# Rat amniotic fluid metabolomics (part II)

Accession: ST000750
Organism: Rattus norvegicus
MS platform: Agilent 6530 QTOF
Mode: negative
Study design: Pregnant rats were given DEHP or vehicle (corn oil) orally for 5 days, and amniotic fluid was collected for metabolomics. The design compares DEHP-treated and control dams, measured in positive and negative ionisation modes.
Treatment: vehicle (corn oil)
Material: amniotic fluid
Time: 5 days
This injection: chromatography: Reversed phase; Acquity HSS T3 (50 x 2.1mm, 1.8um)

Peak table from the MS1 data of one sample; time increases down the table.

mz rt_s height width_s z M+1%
201.889 1428 3.0e3 48 - -
733.551 1428 1.9e3 4 1 52
753.534 1428 1.2e3 3 1 50
363.325 1428 1.0e3 3 - -
482.878 1428 1.0e3 4 - -
226.976 1428 1.0e3 9 - -
619.286 1428 9.2e2 13 - -
132.869 1429 3.5e3 133 - -
173.957 1429 2.1e3 29 - -
831.549 1429 1.1e3 4 1 45
102.944 1429 3.0e3 9 - -
326.187 1429 1.2e3 3 - -
391.291 1429 9.5e2 5 - -
175.958 1429 9.2e2 28 - -
232.916 1430 1.4e3 17 - -
256.238 1430 1.2e3 4 - -
300.904 1430 9.2e2 7 - -
135.899 1431 1.4e3 58 - -
798.529 1431 2.2e3 4 1 44
231.931 1431 1.1e3 29 - -
138.894 1433 2.5e3 28 - -
812.551 1433 2.2e3 3 1 68
207.924 1433 1.3e3 4 - -
232.914 1433 1.1e3 4 - -
774.529 1434 2.8e3 5 1 45
440.888 1434 1.8e3 48 - -
207.922 1434 1.2e3 8 - -
316.943 1434 9.5e2 7 - -
414.889 1434 1.4e3 47 - -
369.238 1434 1.1e3 19 - -
191.861 1435 1.4e3 10 - -
794.556 1435 2.1e3 4 1 54
184.901 1436 1.2e3 5 - -
203.886 1437 2.1e3 42 - -
304.913 1438 2.4e3 124 - -
102.953 1438 2.2e3 5 - -
482.874 1438 1.1e3 8 - -
205.840 1438 3.5e3 47 - -
824.545 1438 2.8e3 5 1 49
215.869 1438 1.3e3 18 - -
232.918 1439 1.3e3 4 - -
207.836 1439 3.9e3 40 - -
125.874 1439 1.2e3 46 - -
233.861 1440 1.1e3 34 - -
381.258 1440 1.0e3 2 - -
248.962 1440 2.4e3 124 - -
570.466 1440 2.2e3 4 1 36
221.902 1440 1.1e3 9 - -
192.928 1441 4.5e3 33 - -
580.497 1441 1.4e3 4 - -
760.548 1441 1.1e3 5 1 45
150.928 1441 1.0e3 7 - -
379.268 1441 2.3e3 36 - -
423.226 1441 2.3e3 30 1 25
820.568 1441 2.1e3 5 1 40
115.955 1441 2.0e3 35 - -
935.482 1441 1.7e3 5 - -
770.574 1441 1.1e3 5 1 52
384.163 1441 1.0e3 5 - -
805.526 1442 4.2e3 5 1 44
194.925 1442 1.9e3 14 - -
867.494 1442 1.7e3 5 1 56
687.545 1442 1.1e3 4 1 39
895.498 1442 1.1e3 5 1 51
869.506 1442 9.2e2 5 - -
833.514 1442 3.6e3 5 1 54
159.947 1442 2.7e3 78 - -
428.187 1442 2.2e3 7 1 34
951.525 1442 2.1e3 6 1 56
873.511 1442 2.0e3 5 - -
748.804 1442 1.6e3 5 - -
456.217 1442 1.5e3 6 1 48
232.921 1442 1.2e3 5 - -
231.931 1443 3.1e3 6 - -
874.551 1443 2.3e3 4 1 65
832.523 1443 1.5e3 4 - -
117.931 1443 1.3e3 4 - -
363.947 1443 9.6e2 10 - -
936.488 1443 9.2e2 6 - -
393.142 1443 1.0e3 4 - -
819.502 1443 9.1e2 4 - -
184.896 1444 1.6e3 5 - -
149.918 1445 1.0e3 17 - -
348.950 1445 1.4e3 4 - -
588.477 1445 1.4e3 4 - -
232.915 1445 1.2e3 5 - -
193.858 1445 1.2e3 3 - -
590.480 1445 9.7e2 3 - -
818.517 1446 4.2e3 4 1 51
740.503 1446 3.9e3 4 1 53
481.330 1446 3.7e3 9 1 37
850.561 1446 2.9e3 5 1 53
886.521 1446 2.0e3 3 - -
174.868 1446 1.8e3 31 - -
339.327 1447 2.2e3 4 - -
880.489 1447 1.6e3 4 1 60
948.476 1447 1.4e3 4 1 49
808.492 1447 1.3e3 4 1 53
271.835 1447 9.7e2 19 - -
800.544 1448 1.6e3 6 1 49
